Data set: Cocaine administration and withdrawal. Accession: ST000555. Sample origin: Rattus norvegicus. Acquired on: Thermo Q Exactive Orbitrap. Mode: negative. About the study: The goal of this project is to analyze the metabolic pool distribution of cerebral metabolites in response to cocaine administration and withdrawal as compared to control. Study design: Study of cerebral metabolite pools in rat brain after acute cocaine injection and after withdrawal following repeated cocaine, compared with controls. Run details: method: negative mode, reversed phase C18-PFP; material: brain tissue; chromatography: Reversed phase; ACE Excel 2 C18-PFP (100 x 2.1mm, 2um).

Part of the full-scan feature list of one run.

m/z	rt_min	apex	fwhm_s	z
227.2	5.04	4.3e4	2	1
243.2	5.05	1.8e6	2	1
316.1	5.06	4.8e4	2	-
221.2	5.07	1.8e6	1	1
269.2	5.07	2.5e5	3	1
267.1	5.07	5.2e4	1	-
255.2	5.08	1.3e5	2	1
197.2	5.08	1.3e5	2	1
327.3	5.08	7.2e4	2	1
194.1	5.08	4.5e4	2	-
277.1	5.08	4.9e5	2	1
249.2	5.10	2.1e5	2	1
271.3	5.12	6.4e5	3	1
241.2	5.12	2.4e5	2	1
317.2	5.13	2.6e5	2	1
659.3	5.13	8.7e4	2	1
635.3	5.14	4.7e5	2	1
295.2	5.14	1.8e5	3	1
657.3	5.14	1.7e5	2	1
267.3	5.15	7.2e4	2	-
391.3	5.16	9.8e4	2	-
392.4	5.16	4.3e4	2	-
223.2	5.16	1.9e6	1	1
494.8	5.16	1.1e5	1	-
293.1	5.16	6.5e4	3	1
887.3	5.16	4.9e4	3	-
247.2	5.17	7.7e6	2	1
211.2	5.17	2.4e5	2	1
199.2	5.18	9.9e5	2	1
297.3	5.18	4.4e5	2	1
661.3	5.18	3.1e5	2	1
683.4	5.18	1.1e5	2	1
330.3	5.18	4.3e4	2	-
285.3	5.19	7.9e4	2	-
445.3	5.20	5.5e4	2	1
397.1	5.21	6.9e4	3	-
261.2	5.22	6.8e4	2	1
265.2	5.22	6.0e4	2	-
339.3	5.22	4.0e4	8	1
225.2	5.23	6.1e6	2	1
297.2	5.23	4.9e5	2	1
270.9	5.23	8.1e4	2	-
286.3	5.23	7.3e4	2	-
249.2	5.24	1.4e7	2	1
498.8	5.24	3.3e5	2	1
294.9	5.24	2.1e5	2	1
474.7	5.24	8.1e4	2	-
273.2	5.24	6.4e4	2	1
441.3	5.24	6.1e4	2	1
213.2	5.25	1.4e7	2	1
299.3	5.25	1.6e6	2	1
462.5	5.25	9.6e4	1	-
259.0	5.25	8.7e4	2	-
237.2	5.25	8.1e4	3	1
591.4	5.25	6.9e4	2	1
439.2	5.25	5.6e4	2	1
821.6	5.25	4.6e4	8	1
385.1	5.25	5.3e4	2	1
293.3	5.26	4.3e4	2	-
275.2	5.27	3.0e6	2	1
400.0	5.27	6.4e4	4	-
233.2	5.27	5.3e4	2	1
320.8	5.27	4.9e4	1	-
311.2	5.28	5.3e5	2	1
263.2	5.28	6.7e4	2	1
395.0	5.28	4.8e4	1	1
287.2	5.28	4.3e4	1	-
251.2	5.29	3.0e6	2	1
239.2	5.29	1.1e6	2	1
281.3	5.29	7.1e5	3	1
398.9	5.29	3.7e5	4	-
354.8	5.29	2.2e5	4	1
291.3	5.29	5.9e4	2	1
617.3	5.29	8.0e5	1	1
518.3	5.29	6.3e4	2	1
254.4	5.30	2.0e6	2	1
593.3	5.30	9.1e5	2	1
895.1	5.30	4.6e4	11	-
421.3	5.30	4.5e4	1	1
887.1	5.30	1.1e5	11	-
353.2	5.30	4.7e4	3	-
227.2	5.31	1.0e7	1	1
273.0	5.31	1.5e5	1	1
454.9	5.31	9.0e4	2	-
886.6	5.31	8.6e4	2	-
495.4	5.31	6.1e4	2	1
301.2	5.32	2.6e7	2	1
569.3	5.32	9.4e5	2	1
346.5	5.32	2.4e5	2	-
939.2	5.32	8.4e4	2	-
879.6	5.32	5.2e4	2	-
832.3	5.32	4.1e4	3	-
660.4	5.32	4.1e4	2	1
277.3	5.32	1.9e7	2	1
578.8	5.32	1.1e6	2	-
555.0	5.32	4.8e5	2	1
322.9	5.32	3.3e5	2	-
554.5	5.32	1.9e5	3	-
858.5	5.32	1.7e5	9	1
605.0	5.32	8.3e4	1	-
295.3	5.32	5.0e4	3	-
265.3	5.33	2.4e5	2	1
529.3	5.33	1.3e5	2	-
324.1	5.33	1.3e5	2	-
939.6	5.33	9.7e4	2	-
385.1	5.33	8.1e4	4	1
899.6	5.33	4.5e4	3	-
481.2	5.33	4.5e4	2	-
530.9	5.34	8.9e5	3	-
325.3	5.34	5.2e5	2	1
298.3	5.34	3.8e5	2	-
337.2	5.34	7.8e4	2	-
365.5	5.34	7.1e4	4	-
351.1	5.34	5.1e4	2	-
312.9	5.34	4.7e4	2	-
902.4	5.34	4.5e4	4	-
897.5	5.34	4.5e4	3	-
253.2	5.34	8.4e7	2	1
506.9	5.34	1.1e7	2	1
298.9	5.34	1.9e6	2	1
505.8	5.34	1.3e6	1	-
531.5	5.34	9.5e4	3	-
297.5	5.34	8.2e4	3	-
287.1	5.34	8.2e4	4	-
849.6	5.34	7.9e4	3	1
157.1	5.34	6.3e4	2	-
586.1	5.34	6.2e4	2	-
585.1	5.34	5.9e4	2	-
728.5	5.34	5.8e4	4	-
612.7	5.34	5.4e4	4	-
658.6	5.34	5.3e4	3	-
760.6	5.34	4.9e4	3	-
641.4	5.34	4.7e4	3	-
366.5	5.34	4.6e4	4	-
923.2	5.34	4.2e4	2	-
903.5	5.34	4.2e4	4	-
619.3	5.35	1.4e6	2	1
494.5	5.35	3.7e5	2	-
496.0	5.35	1.7e5	1	-
520.3	5.35	1.2e5	2	-
612.4	5.35	4.8e4	2	-
241.3	5.36	3.4e6	2	1
595.3	5.36	2.0e6	2	1
315.3	5.37	5.9e4	1	-
235.3	5.37	5.5e4	2	-
645.6	5.37	3.9e4	3	-
327.2	5.38	3.5e6	2	1
481.4	5.38	8.1e5	2	1
630.8	5.38	2.5e5	2	1
521.0	5.38	1.5e5	2	-
556.9	5.38	1.1e5	3	-
609.2	5.38	8.9e4	2	-
950.7	5.38	8.5e4	2	-
812.9	5.38	6.0e4	3	-
860.6	5.38	5.8e4	2	-
387.1	5.38	5.4e4	3	-
373.4	5.38	4.2e4	2	-
334.3	5.38	4.1e4	2	-
718.7	5.38	4.1e4	3	-
279.3	5.38	4.9e7	2	1
303.3	5.38	3.1e7	2	1
582.7	5.38	3.9e6	2	1
559.0	5.38	3.3e6	2	1
606.8	5.38	1.3e6	2	1
324.9	5.38	9.1e5	2	-
857.5	5.38	3.3e5	7	-
348.8	5.38	3.1e5	2	1
760.8	5.38	1.0e5	2	-
635.1	5.38	9.0e4	2	1
533.2	5.38	5.9e4	1	-
499.3	5.38	5.2e4	2	-
439.3	5.38	4.9e4	2	-
975.1	5.38	4.5e4	2	-
431.5	5.38	4.0e4	2	-
377.1	5.38	3.9e4	2	-
558.2	5.39	1.1e6	1	-
339.3	5.39	5.0e5	2	1
581.6	5.39	4.4e5	3	-
638.4	5.39	9.3e4	2	1
403.3	5.39	4.3e4	2	-
848.5	5.39	4.3e4	3	-
291.3	5.40	1.4e5	2	1
267.3	5.40	6.3e6	2	1
548.0	5.40	9.7e4	2	1
621.4	5.40	8.6e4	2	1
888.5	5.40	7.7e4	4	1
535.1	5.40	6.6e4	2	-
890.2	5.40	6.4e4	4	-
313.3	5.40	5.6e4	3	-
632.6	5.40	4.2e4	2	-
329.3	5.41	1.4e7	2	1
608.7	5.41	1.8e5	2	-
886.9	5.41	1.4e5	4	1
374.9	5.41	1.3e5	2	-
661.1	5.41	9.2e4	2	-
221.2	5.42	1.5e5	2	-
659.6	5.42	8.2e4	2	-
286.5	5.42	1.2e5	2	-
634.5	5.42	8.2e4	2	-
229.2	5.42	5.0e4	2	-
